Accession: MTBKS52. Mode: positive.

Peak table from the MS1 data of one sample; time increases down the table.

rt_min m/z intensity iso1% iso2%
5.72 186.960 5.0e1 - -
5.72 711.188 4.1e1 - -
5.72 493.131 3.9e1 - -
5.72 431.198 2.8e1 - -
5.72 611.120 1.9e1 - -
5.72 112.958 1.6e1 - -
5.73 773.272 2.2e1 - -
5.74 115.964 1.5e1 - -
5.75 207.153 1.5e1 - -
5.76 128.954 5.8e1 - -
5.76 186.955 3.9e1 - -
5.77 229.140 1.5e1 - -
5.77 156.968 1.5e1 - -
5.78 461.210 1.9e1 - -
5.78 130.966 6.7e1 - -
5.80 112.017 2.6e1 - -
5.81 100.507 1.5e1 - -
5.82 241.889 1.4e1 - -
5.82 111.518 9.1e0 - -
5.83 236.940 1.1e1 - -
5.83 102.018 1.0e1 - -
5.83 805.228 2.7e1 - -
5.84 745.194 6.1e1 47 -
5.86 114.969 1.5e1 - -
5.86 110.016 1.4e1 - -
5.88 1301.050 1.2e1 - -
5.89 112.963 1.6e1 - -
5.89 171.989 1.5e1 - -
5.90 171.147 1.8e1 - -
5.91 121.028 4.9e1 - -
5.92 233.985 3.7e1 - -
5.92 278.984 2.3e1 - -
5.92 727.175 2.1e1 48 -
5.92 169.980 1.7e1 - -
5.93 1123.098 1.3e1 - -
5.94 158.003 1.8e1 - -
5.94 117.934 9.1e0 - -
5.96 128.952 6.6e1 - -
5.96 112.959 1.5e1 - -
5.98 461.197 5.6e1 - -
